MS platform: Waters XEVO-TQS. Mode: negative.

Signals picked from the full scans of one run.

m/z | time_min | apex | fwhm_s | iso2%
324.705 | 0.75 | 1.1e7 | 11 | -
117.089 | 0.75 | 1.1e7 | 29 | -
170.932 | 0.75 | 1.1e7 | 11 | -
171.060 | 0.75 | 1.0e7 | 13 | -
171.124 | 0.75 | 1.0e7 | 24 | -
170.804 | 0.75 | 7.9e6 | 21 | -
117.217 | 0.75 | 7.8e6 | 29 | -
159.024 | 0.75 | 7.2e6 | 40 | -
338.917 | 0.75 | 7.0e6 | 18 | -
171.252 | 0.75 | 6.7e6 | 18 | -
324.641 | 0.75 | 6.6e6 | 40 | -
339.429 | 0.75 | 6.0e6 | 32 | -
338.853 | 0.75 | 5.8e6 | 37 | -
338.789 | 0.75 | 5.5e6 | 21 | -
339.173 | 0.75 | 5.0e6 | 34 | -
338.981 | 0.75 | 4.6e6 | 37 | -
158.768 | 0.79 | 6.9e6 | 37 | -
311.326 | 0.79 | 5.0e6 | 34 | -
297.114 | 0.79 | 4.8e6 | 16 | -
296.986 | 0.79 | 4.7e6 | 21 | -
119.137 | 0.79 | 4.5e6 | 37 | -
283.158 | 0.84 | 2.5e7 | 13 | -
283.094 | 0.84 | 2.5e7 | 11 | -
255.182 | 0.84 | 2.5e7 | 11 | -
255.118 | 0.84 | 2.4e7 | 11 | -
283.030 | 0.84 | 2.3e7 | 13 | -
255.246 | 0.84 | 2.3e7 | 11 | -
254.990 | 0.84 | 2.2e7 | 11 | -
255.054 | 0.84 | 2.2e7 | 13 | -
255.310 | 0.84 | 2.2e7 | 13 | -
283.350 | 0.84 | 2.1e7 | 11 | -
254.862 | 0.84 | 2.1e7 | 13 | -
283.222 | 0.84 | 2.0e7 | 16 | -
283.286 | 0.84 | 2.0e7 | 16 | -
283.414 | 0.84 | 1.8e7 | 13 | -
282.902 | 0.84 | 1.8e7 | 11 | -
282.966 | 0.84 | 1.8e7 | 13 | -
255.374 | 0.84 | 1.7e7 | 11 | -
282.838 | 0.84 | 1.7e7 | 13 | -
255.438 | 0.84 | 1.6e7 | 13 | -
282.710 | 0.84 | 1.5e7 | 8 | -
254.798 | 0.84 | 1.5e7 | 16 | -
282.774 | 0.84 | 1.5e7 | 13 | -
255.502 | 0.84 | 1.4e7 | 8 | -
254.734 | 0.84 | 1.4e7 | 11 | -
116.961 | 0.84 | 1.3e7 | 29 | -
283.478 | 0.84 | 1.3e7 | 18 | -
117.153 | 0.84 | 1.1e7 | 29 | -
283.542 | 0.84 | 9.6e6 | 11 | -
245.323 | 1.01 | 5.1e6 | 71 | -
219.715 | 1.05 | 6.9e6 | 16 | -
219.843 | 1.05 | 5.8e6 | 69 | -
220.292 | 1.05 | 4.4e6 | 37 | -
116.704 | 1.10 | 1.3e7 | 34 | -
135.719 | 1.10 | 6.3e6 | 24 | -
235.016 | 1.14 | 1.7e7 | 45 | -
234.696 | 1.14 | 1.3e7 | 47 | -
282.902 | 1.14 | 6.0e6 | 47 | -
234.824 | 1.19 | 1.7e7 | 47 | -
234.888 | 1.19 | 1.6e7 | 53 | -
234.760 | 1.19 | 1.4e7 | 50 | -
234.568 | 1.19 | 1.3e7 | 45 | -
287.383 | 1.19 | 1.0e7 | 29 | -
116.576 | 1.19 | 1.0e7 | 26 | -
255.438 | 1.19 | 7.3e6 | 16 | -
288.920 | 1.19 | 7.1e6 | 29 | -
283.094 | 1.19 | 6.8e6 | 47 | -
289.240 | 1.19 | 6.1e6 | 21 | -
289.176 | 1.19 | 5.8e6 | 26 | -
255.374 | 1.19 | 5.6e6 | 40 | -
289.048 | 1.19 | 5.6e6 | 32 | -
255.310 | 1.19 | 5.6e6 | 42 | -
178.998 | 1.19 | 4.9e6 | 53 | -
288.023 | 1.23 | 3.0e7 | 24 | -
288.087 | 1.23 | 3.0e7 | 29 | -
287.831 | 1.23 | 2.8e7 | 32 | -
287.703 | 1.23 | 2.8e7 | 26 | -
287.959 | 1.23 | 2.7e7 | 29 | -
287.767 | 1.23 | 2.7e7 | 29 | -
288.151 | 1.23 | 2.6e7 | 29 | -
287.575 | 1.23 | 2.4e7 | 29 | -
287.511 | 1.23 | 2.1e7 | 26 | -
287.447 | 1.23 | 1.6e7 | 26 | -
117.089 | 1.23 | 1.6e7 | 29 | -
116.897 | 1.23 | 1.6e7 | 42 | -
288.279 | 1.23 | 1.6e7 | 26 | -
116.640 | 1.23 | 1.5e7 | 34 | -
117.025 | 1.23 | 1.5e7 | 37 | -
116.961 | 1.23 | 1.4e7 | 47 | -
116.769 | 1.23 | 1.4e7 | 37 | -
117.153 | 1.23 | 1.3e7 | 42 | -
158.768 | 1.23 | 1.1e7 | 18 | -
117.217 | 1.23 | 1.0e7 | 37 | -
158.960 | 1.23 | 9.0e6 | 18 | -
158.896 | 1.23 | 8.4e6 | 21 | -
158.832 | 1.23 | 8.3e6 | 26 | -
288.984 | 1.23 | 8.0e6 | 21 | -
116.512 | 1.23 | 7.6e6 | 45 | -
158.703 | 1.23 | 7.2e6 | 26 | -
159.152 | 1.23 | 7.0e6 | 24 | -
